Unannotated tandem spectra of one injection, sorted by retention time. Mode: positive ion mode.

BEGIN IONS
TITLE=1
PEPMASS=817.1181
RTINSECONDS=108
622.028 100
196.094 99
179.070 27
623.027 24
137.061 10
591.552 8
136.076 7
181.079 7
438.095 6
624.041 5
END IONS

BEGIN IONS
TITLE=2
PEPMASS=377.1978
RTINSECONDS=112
136.062 100
133.058 14
130.085 11
137.058 11
181.060 10
86.099 9
247.129 9
202.087 9
210.085 9
244.135 9
END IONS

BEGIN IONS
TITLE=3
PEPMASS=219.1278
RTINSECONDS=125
110.072 100
156.077 55
111.075 12
86.098 11
93.044 8
162.108 6
120.081 5
91.055 4
END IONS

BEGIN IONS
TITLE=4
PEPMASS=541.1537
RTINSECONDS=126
136.062 100
332.075 22
137.063 13
182.081 11
112.051 10
244.164 7
216.091 7
209.054 6
244.099 6
87.057 5
END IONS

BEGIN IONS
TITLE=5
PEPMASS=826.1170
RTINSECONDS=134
622.028 100
188.070 54
205.096 29
623.030 11
189.072 5
END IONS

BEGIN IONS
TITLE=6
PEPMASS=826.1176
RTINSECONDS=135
622.028 100
188.070 58
205.096 23
623.032 14
189.073 8
END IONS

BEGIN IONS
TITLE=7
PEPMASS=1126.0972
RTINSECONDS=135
205.096 100
188.070 73
922.010 13
206.100 9
189.075 7
146.061 6
END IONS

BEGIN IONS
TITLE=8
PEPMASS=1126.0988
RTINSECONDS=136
205.096 100
188.070 80
922.010 20
189.072 15
206.099 11
923.007 6
END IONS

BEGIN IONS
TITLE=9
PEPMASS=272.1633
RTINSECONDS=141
136.061 100
112.053 39
129.101 12
157.132 11
86.101 9
84.082 7
130.085 7
144.067 7
195.116 7
83.060 6
END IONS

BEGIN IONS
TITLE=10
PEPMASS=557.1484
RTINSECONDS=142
112.052 100
152.056 45
188.070 19
232.078 12
129.108 10
147.111 10
144.121 9
244.163 8
175.111 8
201.090 8
END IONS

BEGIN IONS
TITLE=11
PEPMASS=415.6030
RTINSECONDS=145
136.062 100
112.051 77
187.109 14
217.120 12
175.116 11
216.086 10
155.079 9
127.086 8
137.061 7
225.123 6
END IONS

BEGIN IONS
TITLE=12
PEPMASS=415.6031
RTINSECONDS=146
136.063 100
112.052 84
155.082 68
217.117 49
127.087 32
187.108 28
201.120 28
197.127 27
216.089 26
129.103 25
END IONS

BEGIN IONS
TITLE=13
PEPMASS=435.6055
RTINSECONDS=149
152.056 100
136.061 87
112.051 27
216.085 16
332.073 14
201.120 12
129.100 9
192.077 9
110.071 8
231.100 8
END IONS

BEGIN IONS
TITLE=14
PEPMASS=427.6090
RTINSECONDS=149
136.062 100
112.051 24
216.087 18
192.076 10
129.104 9
223.108 7
137.062 7
332.073 6
217.087 6
224.109 4
END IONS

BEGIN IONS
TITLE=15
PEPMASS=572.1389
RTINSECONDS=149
152.057 100
136.061 14
112.050 11
153.059 8
216.087 6
225.084 6
192.075 5
207.078 4
217.115 4
END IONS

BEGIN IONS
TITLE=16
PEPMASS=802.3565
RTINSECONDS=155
454.228 100
802.355 86
326.169 64
477.191 56
213.087 53
460.171 37
243.106 37
568.272 36
459.179 33
785.330 26
END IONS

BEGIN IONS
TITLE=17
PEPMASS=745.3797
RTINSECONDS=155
745.390 100
136.061 34
258.108 22
245.109 21
244.163 16
187.070 15
743.372 14
742.370 13
187.105 12
339.198 12
END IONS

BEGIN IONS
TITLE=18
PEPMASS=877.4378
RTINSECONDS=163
877.441 100
663.311 26
481.248 12
630.278 10
635.316 10
352.199 10
319.154 10
707.346 10
664.317 9
112.053 8
END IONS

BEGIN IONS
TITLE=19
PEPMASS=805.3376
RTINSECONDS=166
805.345 100
129.102 48
433.169 37
244.131 33
373.165 28
226.119 16
803.373 12
355.153 10
470.219 10
337.149 10
END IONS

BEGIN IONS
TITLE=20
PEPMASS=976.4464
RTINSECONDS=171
976.452 100
204.085 8
343.208 7
357.217 4
358.191 4
531.201 4
127.041 4
532.205 4
283.181 3
769.388 3
END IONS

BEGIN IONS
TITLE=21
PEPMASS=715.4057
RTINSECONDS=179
715.410 100
229.114 15
357.175 15
175.118 14
187.105 10
201.122 9
246.148 8
244.087 8
342.204 7
215.139 6
END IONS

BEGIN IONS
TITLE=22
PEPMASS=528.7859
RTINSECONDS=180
229.154 100
230.076 87
187.106 76
230.149 47
129.104 35
343.156 29
242.146 28
213.050 23
231.096 21
244.164 20
END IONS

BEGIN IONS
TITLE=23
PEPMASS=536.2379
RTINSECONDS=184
141.066 100
201.123 85
256.091 57
274.102 44
173.127 43
136.076 38
110.070 34
175.117 26
171.079 24
129.103 23
END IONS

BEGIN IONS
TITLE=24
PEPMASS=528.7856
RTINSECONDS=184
187.107 100
230.076 94
230.151 51
302.131 43
229.152 39
129.101 35
173.126 32
201.124 25
213.049 24
343.159 23
END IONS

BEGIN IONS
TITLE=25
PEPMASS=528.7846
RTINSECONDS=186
230.075 100
187.105 71
129.102 60
230.150 42
215.137 39
203.100 33
242.146 32
316.185 31
244.166 27
302.135 27
END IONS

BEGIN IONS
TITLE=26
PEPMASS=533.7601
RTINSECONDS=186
201.121 100
173.130 94
187.106 34
229.114 29
187.071 25
174.132 23
229.156 22
215.133 22
129.102 21
203.097 20
END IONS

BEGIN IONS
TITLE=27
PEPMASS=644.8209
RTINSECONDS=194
214.118 100
529.226 47
285.152 46
232.140 42
602.323 33
400.181 31
186.124 24
430.155 24
215.120 21
197.093 20
END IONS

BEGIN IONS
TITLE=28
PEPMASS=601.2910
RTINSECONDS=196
201.123 100
229.117 43
312.155 25
217.118 24
330.165 23
229.156 22
442.274 21
242.146 20
412.253 19
171.114 19
END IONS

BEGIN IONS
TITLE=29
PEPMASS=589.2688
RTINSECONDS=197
157.133 100
185.128 87
186.131 15
185.163 14
587.345 13
86.098 12
158.136 10
284.192 9
129.102 9
243.128 9
END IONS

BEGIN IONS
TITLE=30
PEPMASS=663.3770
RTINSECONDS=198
663.385 100
230.076 98
187.108 91
344.145 54
343.161 36
456.293 35
360.190 26
661.320 23
215.136 20
188.108 19
END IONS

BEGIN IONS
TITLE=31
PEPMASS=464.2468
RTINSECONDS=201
230.076 100
263.139 50
201.122 50
215.137 40
202.082 38
143.117 38
86.098 36
187.143 32
183.114 29
175.116 21
END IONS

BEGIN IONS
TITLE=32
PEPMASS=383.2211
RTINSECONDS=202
214.117 100
129.102 94
110.071 90
186.124 75
197.129 64
169.135 63
169.097 52
252.107 41
337.196 40
244.166 40
END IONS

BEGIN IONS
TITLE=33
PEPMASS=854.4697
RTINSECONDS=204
668.372 100
555.286 46
651.342 36
854.469 30
538.260 25
669.378 25
187.106 14
640.375 13
652.346 12
539.268 11
END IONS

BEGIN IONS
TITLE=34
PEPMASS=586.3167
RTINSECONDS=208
230.076 100
171.148 49
343.161 44
586.309 43
357.175 43
229.152 43
314.166 39
203.099 38
129.101 33
286.145 32
END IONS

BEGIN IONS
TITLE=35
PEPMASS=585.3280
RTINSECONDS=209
230.075 100
300.190 41
343.158 34
230.149 20
428.284 17
315.164 15
129.102 15
229.155 14
242.149 12
529.337 12
END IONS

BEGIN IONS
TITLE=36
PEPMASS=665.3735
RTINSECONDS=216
229.117 100
219.132 83
201.123 80
187.143 63
486.254 37
215.136 37
330.162 26
599.340 23
665.369 21
258.142 21
END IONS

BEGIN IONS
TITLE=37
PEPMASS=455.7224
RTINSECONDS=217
110.072 100
237.122 88
136.075 76
229.155 66
120.082 50
235.118 49
129.103 47
228.133 36
201.120 35
283.143 28
END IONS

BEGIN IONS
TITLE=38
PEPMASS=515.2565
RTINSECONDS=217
251.120 100
120.082 37
206.101 35
442.274 35
279.115 34
446.257 32
143.119 32
229.152 27
263.139 22
201.121 21
END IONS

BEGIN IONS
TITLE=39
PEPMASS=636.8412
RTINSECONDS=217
263.135 100
229.154 31
636.840 31
204.132 27
215.140 26
136.076 25
230.076 23
264.144 22
634.317 22
245.122 20
END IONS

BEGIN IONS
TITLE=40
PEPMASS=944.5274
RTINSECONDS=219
944.529 100
941.426 10
230.153 8
638.378 8
159.098 8
680.285 8
658.328 7
941.468 7
923.421 7
213.158 7
END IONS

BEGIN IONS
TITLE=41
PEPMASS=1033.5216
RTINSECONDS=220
435.188 100
599.339 97
1033.524 65
506.230 39
600.343 32
436.193 25
528.301 24
486.254 23
581.324 17
415.216 12
END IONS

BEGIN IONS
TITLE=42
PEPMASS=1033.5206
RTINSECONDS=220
435.188 100
599.339 79
1033.525 52
506.223 35
600.342 26
436.190 19
486.254 18
581.327 16
528.302 15
415.214 10
END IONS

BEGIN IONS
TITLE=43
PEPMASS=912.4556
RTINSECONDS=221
628.337 100
909.457 59
794.451 48
793.447 45
386.206 43
629.340 39
680.356 37
269.122 33
171.113 32
586.307 32
END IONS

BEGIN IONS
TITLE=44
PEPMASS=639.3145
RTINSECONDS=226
415.218 100
416.216 17
159.092 15
284.124 13
230.158 8
229.152 7
316.128 6
213.158 6
302.097 6
244.130 6
END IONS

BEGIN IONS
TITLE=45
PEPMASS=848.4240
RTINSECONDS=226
542.280 100
443.212 36
848.431 32
808.003 27
429.190 26
514.286 25
845.410 22
229.152 17
846.404 17
846.473 15
END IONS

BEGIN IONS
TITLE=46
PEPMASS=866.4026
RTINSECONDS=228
866.404 100
333.193 12
491.255 12
516.209 7
534.214 6
433.165 6
376.149 6
159.090 5
606.289 5
366.128 5
END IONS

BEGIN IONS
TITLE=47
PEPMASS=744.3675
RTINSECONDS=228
529.283 100
247.110 72
402.158 43
553.292 37
530.283 34
515.243 33
513.297 28
283.170 26
742.422 18
510.292 17
END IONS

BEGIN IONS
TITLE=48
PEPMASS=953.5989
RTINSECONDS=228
953.604 100
513.302 36
614.341 23
199.108 16
215.142 15
514.311 15
229.155 14
244.134 11
204.081 11
736.472 11
END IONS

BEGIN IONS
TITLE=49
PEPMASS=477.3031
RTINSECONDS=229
199.180 100
227.175 79
284.122 43
397.208 26
86.097 19
468.244 11
200.182 11
228.178 11
155.082 10
218.149 10
END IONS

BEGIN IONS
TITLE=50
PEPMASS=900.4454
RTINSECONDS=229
229.153 100
513.297 27
230.158 14
397.244 11
898.462 9
900.444 8
514.301 7
897.985 5
897.492 4
END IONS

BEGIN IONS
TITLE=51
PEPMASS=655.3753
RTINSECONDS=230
471.255 100
147.077 85
212.102 37
260.159 34
325.187 31
584.337 29
472.258 22
201.123 22
130.051 21
296.195 20
END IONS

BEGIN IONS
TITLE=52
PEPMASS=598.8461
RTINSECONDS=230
242.148 100
157.133 62
327.237 51
185.128 36
355.233 24
371.190 14
327.131 13
455.210 12
243.150 12
229.153 12
END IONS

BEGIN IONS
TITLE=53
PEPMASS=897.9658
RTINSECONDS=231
229.154 100
397.243 13
513.297 13
895.542 11
895.417 9
373.206 9
682.384 9
895.467 8
571.294 8
472.277 8
END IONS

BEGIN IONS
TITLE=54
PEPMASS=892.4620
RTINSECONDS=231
531.257 100
237.133 29
892.452 24
532.260 22
199.140 16
694.314 16
513.294 15
284.135 14
229.153 14
215.140 13
END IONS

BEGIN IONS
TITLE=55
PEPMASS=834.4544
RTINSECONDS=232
521.260 100
227.103 44
199.110 27
340.187 27
215.142 26
834.464 25
653.383 22
522.261 22
622.299 16
635.378 13
END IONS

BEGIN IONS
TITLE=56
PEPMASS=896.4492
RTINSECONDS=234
493.231 100
896.452 98
380.144 81
475.224 56
251.102 31
494.234 29
689.358 26
381.150 22
588.299 17
690.357 17
END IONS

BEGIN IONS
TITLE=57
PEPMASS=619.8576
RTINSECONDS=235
229.152 100
229.120 14
270.186 13
230.155 12
171.110 11
201.127 10
233.161 9
500.259 8
263.138 8
129.101 8
END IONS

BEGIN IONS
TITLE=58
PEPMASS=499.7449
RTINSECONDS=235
229.153 100
201.120 77
120.082 30
256.165 30
215.137 29
205.093 21
229.117 20
136.074 19
277.116 18
278.151 18
END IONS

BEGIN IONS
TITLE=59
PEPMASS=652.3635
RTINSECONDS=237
213.158 100
314.207 45
185.164 44
229.155 17
495.766 16
496.270 16
215.139 15
500.270 13
567.320 11
643.361 10
END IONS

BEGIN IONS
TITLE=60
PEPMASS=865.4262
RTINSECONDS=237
300.153 100
633.284 70
865.428 67
746.374 66
675.334 52
229.119 39
344.143 38
528.262 36
562.246 35
86.098 28
END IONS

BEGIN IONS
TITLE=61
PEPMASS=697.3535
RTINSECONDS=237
493.267 100
516.283 65
697.354 60
498.271 39
403.195 34
494.268 30
488.280 28
385.184 27
203.102 25
215.140 23
END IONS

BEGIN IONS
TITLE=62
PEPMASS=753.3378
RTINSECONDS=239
279.131 100
622.035 24
280.133 22
753.345 19
462.263 17
466.254 16
215.135 16
185.165 14
394.150 12
527.265 12
END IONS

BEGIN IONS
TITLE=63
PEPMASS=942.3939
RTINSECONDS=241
942.397 100
643.258 57
501.183 41
572.216 39
756.340 31
855.409 27
388.099 24
644.252 18
757.338 13
369.125 13
END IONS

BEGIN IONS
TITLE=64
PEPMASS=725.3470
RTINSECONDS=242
284.123 100
86.098 33
213.084 32
136.074 21
120.078 19
215.139 18
227.102 16
329.145 16
285.125 15
397.215 14
END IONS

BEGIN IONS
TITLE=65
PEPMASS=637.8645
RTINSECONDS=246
227.173 100
326.243 46
199.179 38
425.309 24
213.162 21
376.220 18
215.136 15
229.158 15
327.245 14
185.165 14
END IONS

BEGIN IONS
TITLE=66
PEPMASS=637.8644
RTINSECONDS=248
227.173 100
199.179 60
326.242 40
199.146 21
263.138 20
425.315 18
86.098 17
228.178 15
327.245 13
200.185 13
END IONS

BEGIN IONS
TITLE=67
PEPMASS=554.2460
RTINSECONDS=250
554.247 100
536.229 41
148.003 19
229.154 19
518.225 15
211.141 11
175.149 9
337.248 9
537.235 9
129.102 9
END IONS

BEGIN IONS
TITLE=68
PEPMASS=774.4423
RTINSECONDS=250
480.276 100
462.266 31
481.278 30
516.298 24
498.284 18
463.265 10
517.301 10
482.278 10
499.289 7
END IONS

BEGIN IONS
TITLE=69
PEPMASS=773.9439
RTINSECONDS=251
480.276 100
481.279 31
462.265 28
516.298 22
498.286 19
463.268 10
517.300 7
482.279 7
499.289 5
END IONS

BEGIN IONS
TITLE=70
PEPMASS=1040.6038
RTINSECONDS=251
480.274 100
1031.593 76
516.297 74
1032.597 43
481.281 33
498.287 22
517.299 21
1033.593 20
538.277 19
462.268 13
END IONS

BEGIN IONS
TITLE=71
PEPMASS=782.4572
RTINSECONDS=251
480.275 100
516.297 39
481.279 28
462.264 23
538.278 22
498.285 19
517.300 14
482.276 8
463.269 6
499.294 6
END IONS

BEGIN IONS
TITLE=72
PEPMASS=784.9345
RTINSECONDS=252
480.276 100
538.278 35
481.279 34
516.297 32
498.287 21
462.265 20
539.283 10
517.302 10
482.277 8
463.272 7
END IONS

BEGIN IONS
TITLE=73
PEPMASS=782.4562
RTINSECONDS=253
480.276 100
516.297 34
481.278 33
538.280 26
498.287 18
462.265 18
517.299 9
482.276 7
539.285 5
499.289 5
END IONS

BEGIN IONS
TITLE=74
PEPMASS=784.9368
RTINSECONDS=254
480.276 100
481.280 29
538.281 28
498.285 17
516.299 17
462.265 13
482.280 10
539.281 8
517.298 6
463.265 5
END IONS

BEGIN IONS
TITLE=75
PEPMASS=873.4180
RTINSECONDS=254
572.218 100
643.257 87
501.177 74
388.098 69
480.277 66
473.187 49
573.218 30
462.264 21
502.192 21
644.264 18
END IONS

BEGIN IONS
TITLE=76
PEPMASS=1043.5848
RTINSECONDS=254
480.275 100
1031.589 51
516.297 48
481.280 36
1032.595 35
538.276 25
498.285 18
1033.587 17
517.303 13
482.277 9
END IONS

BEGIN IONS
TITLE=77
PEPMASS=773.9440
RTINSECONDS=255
480.276 100
481.278 31
462.265 19
498.286 17
516.297 10
482.277 9
499.289 6
463.268 5
END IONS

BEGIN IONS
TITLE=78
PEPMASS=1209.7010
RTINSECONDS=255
1031.585 100
480.274 47
516.292 35
1032.605 34
1033.598 26
481.279 18
517.297 14
1034.605 14
498.286 11
533.318 11
END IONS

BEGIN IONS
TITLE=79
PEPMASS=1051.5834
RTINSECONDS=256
480.275 100
516.297 44
1031.585 37
538.281 36
481.279 31
498.287 28
1032.594 26
533.317 17
462.264 17
517.305 15
END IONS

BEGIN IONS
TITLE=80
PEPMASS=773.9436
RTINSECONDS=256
480.276 100
481.279 29
498.287 21
462.265 19
516.297 10
482.278 8
499.289 6
463.268 5
END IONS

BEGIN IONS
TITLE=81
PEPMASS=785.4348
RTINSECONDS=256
480.275 100
538.280 31
481.279 30
498.286 26
516.297 23
462.264 16
482.277 12
539.286 12
499.290 8
517.304 7
END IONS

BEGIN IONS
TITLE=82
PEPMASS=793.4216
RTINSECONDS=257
480.274 100
538.277 23
462.267 22
481.282 19
463.261 15
516.298 12
498.289 12
482.282 10
499.282 9
517.297 7
END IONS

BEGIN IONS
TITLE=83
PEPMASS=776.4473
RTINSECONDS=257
480.275 100
481.278 32
498.285 22
462.264 22
516.296 10
482.276 9
499.289 7
463.268 7
END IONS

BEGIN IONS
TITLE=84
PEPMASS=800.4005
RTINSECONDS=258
480.275 100
462.266 41
498.281 18
481.283 18
538.288 14
514.281 13
482.281 13
516.300 12
337.246 10
499.298 9
END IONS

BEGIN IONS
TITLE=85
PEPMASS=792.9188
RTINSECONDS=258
480.274 100
538.280 53
481.281 27
462.264 20
498.291 18
533.323 14
536.264 13
516.299 12
355.263 10
539.282 10
END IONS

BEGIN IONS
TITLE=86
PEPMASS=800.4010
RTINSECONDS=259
480.276 100
481.280 29
498.291 19
462.265 16
482.274 12
516.300 11
496.276 11
463.261 10
126.020 10
514.281 10
END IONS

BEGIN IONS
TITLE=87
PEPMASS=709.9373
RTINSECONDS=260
214.116 100
327.199 46
299.205 28
186.126 17
244.164 15
480.264 15
342.223 13
481.274 12
211.146 11
325.193 11
END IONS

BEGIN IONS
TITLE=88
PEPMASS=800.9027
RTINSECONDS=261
480.276 100
462.261 23
481.279 20
482.279 14
498.286 11
514.277 11
496.269 10
515.290 8
499.282 7
337.252 7
END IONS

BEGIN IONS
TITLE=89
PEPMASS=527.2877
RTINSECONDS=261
480.275 100
478.258 80
126.022 73
496.268 52
337.245 44
462.264 41
335.237 36
460.253 31
355.262 28
481.282 28
END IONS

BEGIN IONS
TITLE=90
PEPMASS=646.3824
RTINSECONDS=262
215.137 100
227.178 18
286.176 17
132.104 10
228.178 9
216.146 8
337.261 8
287.172 8
302.151 8
568.252 7
END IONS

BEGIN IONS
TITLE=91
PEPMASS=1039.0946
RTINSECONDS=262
1031.593 100
480.275 95
1032.591 70
481.281 48
514.280 44
516.292 43
1033.592 35
1029.576 29
498.285 23
538.277 21
END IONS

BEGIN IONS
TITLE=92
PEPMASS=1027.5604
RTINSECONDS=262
480.275 100
496.271 49
514.281 45
498.285 25
462.265 19
481.278 16
497.275 12
515.284 11
516.294 11
478.258 11
END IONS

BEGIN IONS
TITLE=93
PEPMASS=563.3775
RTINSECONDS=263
563.376 100
175.116 16
158.093 11
335.233 7
126.021 7
537.196 5
130.061 5
185.133 4
120.085 4
253.155 4
END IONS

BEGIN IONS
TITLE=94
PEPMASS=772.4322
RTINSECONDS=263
480.276 100
481.279 28
498.287 24
496.269 24
462.265 23
514.281 16
516.297 11
482.276 11
478.261 7
463.267 7
END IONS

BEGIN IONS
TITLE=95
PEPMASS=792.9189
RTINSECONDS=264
480.276 100
538.277 36
462.260 32
496.275 28
536.267 25
481.281 24
498.286 21
516.292 19
514.281 19
533.323 16
END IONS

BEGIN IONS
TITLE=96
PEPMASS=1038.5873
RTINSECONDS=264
480.277 100
1031.591 83
516.297 55
1032.591 50
481.280 35
514.280 32
498.278 31
1033.600 28
1029.585 25
496.271 24
END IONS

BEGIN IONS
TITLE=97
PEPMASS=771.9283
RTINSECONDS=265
480.275 100
462.263 26
496.272 26
481.277 25
498.283 24
514.281 15
516.295 9
497.274 8
478.258 8
482.276 7
END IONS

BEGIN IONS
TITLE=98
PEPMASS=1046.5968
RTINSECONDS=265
480.274 100
1031.587 87
1032.600 75
514.279 65
516.296 61
1029.574 37
531.305 36
496.273 35
533.321 32
538.280 26
END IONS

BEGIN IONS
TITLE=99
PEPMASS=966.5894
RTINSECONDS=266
244.163 100
966.592 95
839.495 59
726.414 52
357.248 33
480.274 33
840.500 29
513.292 27
514.287 22
385.238 20
END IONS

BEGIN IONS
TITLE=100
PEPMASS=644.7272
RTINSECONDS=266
244.162 100
212.103 57
201.122 45
296.198 42
357.245 41
640.426 39
385.240 28
453.237 27
86.100 24
325.181 24
END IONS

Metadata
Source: Mus musculus
MS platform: maXis 4G
Material: jejunum
Extract: methanol-water (7:3)
Treatment: vehicle
Title: Bile acids gavage experiment
Accession: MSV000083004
